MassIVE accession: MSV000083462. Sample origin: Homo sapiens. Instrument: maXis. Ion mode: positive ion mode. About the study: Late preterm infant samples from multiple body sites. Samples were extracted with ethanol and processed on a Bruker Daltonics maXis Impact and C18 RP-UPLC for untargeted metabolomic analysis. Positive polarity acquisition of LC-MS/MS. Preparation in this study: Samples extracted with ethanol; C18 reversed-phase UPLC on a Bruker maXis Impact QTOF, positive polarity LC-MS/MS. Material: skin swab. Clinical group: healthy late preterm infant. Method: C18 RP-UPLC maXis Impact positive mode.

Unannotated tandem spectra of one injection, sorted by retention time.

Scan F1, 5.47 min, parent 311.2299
95.0850 (7), 105.0371 (32), 107.0903 (5), 119.0532 (12), 135.0847 (4), 142.0800 (4), 147.0454 (7), 149.0639 (100), 151.1167 (5), 209.1225 (4), 215.0298 (5), 293.2158 (5)

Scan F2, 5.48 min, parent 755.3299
169.1077 (2), 195.1212 (3), 253.1659 (10), 254.1687 (3), 313.1885 (7), 314.1938 (4), 373.2113 (2), 455.2208 (3), 515.2395 (6), 575.2587 (10), 576.2614 (3), 635.2862 (22), 636.2864 (9), 637.2944 (2), 695.3064 (49), 696.3098 (19), 697.3203 (3), 755.3303 (100)

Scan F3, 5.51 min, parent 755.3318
195.1218 (4), 253.1654 (9), 254.1654 (2), 313.1893 (8), 314.1945 (2), 395.2006 (2), 455.2188 (4), 515.2462 (3), 575.2612 (8), 576.2673 (3), 635.2845 (18), 636.2880 (5), 637.2892 (2), 695.3088 (40), 696.3091 (14), 697.3101 (3), 753.4653 (1), 755.3304 (100)

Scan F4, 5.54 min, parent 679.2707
335.1935 (3), 335.2263 (4), 337.1134 (62), 338.1166 (12), 351.1685 (3), 351.2223 (6), 365.1470 (100), 366.1478 (28), 367.1564 (3), 385.2002 (9), 677.4056 (5), 677.4550 (4)

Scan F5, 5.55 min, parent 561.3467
125.0993 (92), 171.1047 (40), 175.1019 (53), 189.1183 (90), 213.1164 (62), 227.1308 (100), 245.1446 (58), 261.1142 (47), 337.1121 (40), 355.2232 (54), 356.2253 (33), 369.2282 (34), 371.2236 (44), 373.2341 (72), 387.2494 (41), 401.2305 (42), 543.3393 (53), 559.3399 (95)

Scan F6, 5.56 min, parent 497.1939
133.1044 (4), 233.0873 (13), 261.1172 (43), 262.1201 (6), 277.0780 (5), 285.0716 (6), 367.1877 (4), 381.0999 (8), 495.2203 (14), 495.2753 (6), 495.3123 (8), 497.1938 (100)

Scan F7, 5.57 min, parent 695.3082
253.1666 (24), 337.1145 (12), 351.2174 (7), 365.1409 (7), 369.2025 (9), 379.1284 (32), 380.1340 (9), 395.1989 (8), 455.2147 (7), 515.2359 (13), 575.2662 (21), 576.2651 (9), 635.2852 (45), 636.2878 (17), 637.3082 (7), 693.3591 (10), 693.4194 (15), 695.3098 (100)

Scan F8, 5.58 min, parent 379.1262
105.0379 (5), 149.0638 (17), 215.1336 (5), 377.2016 (7), 377.2412 (8), 379.1271 (100)

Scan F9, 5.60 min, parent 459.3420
163.1167 (4), 233.0829 (5), 457.2603 (8), 457.3249 (12), 459.3407 (100)

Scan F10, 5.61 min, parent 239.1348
77.0421 (5), 95.0516 (6), 105.0364 (100), 106.0394 (14), 123.0499 (5), 163.0811 (30)

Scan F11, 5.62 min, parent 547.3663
97.1044 (7), 125.1001 (25), 153.0967 (6), 171.1067 (7), 189.1176 (16), 217.1512 (7), 227.1359 (10), 233.0846 (16), 245.1424 (10), 307.1032 (10), 335.1933 (6), 337.1133 (100), 338.1163 (24), 359.2569 (6), 369.2393 (10), 387.2508 (21), 529.3564 (10), 545.3568 (22)

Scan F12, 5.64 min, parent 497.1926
95.0914 (1), 109.1033 (1), 125.0968 (1), 133.0877 (1), 135.0829 (1), 149.0686 (2), 187.1182 (1), 233.0881 (11), 261.1155 (14), 262.1225 (2), 277.0732 (1), 305.1092 (1), 381.1039 (10), 382.1199 (3), 494.2669 (1), 495.2032 (1), 495.2849 (2), 497.1925 (100)
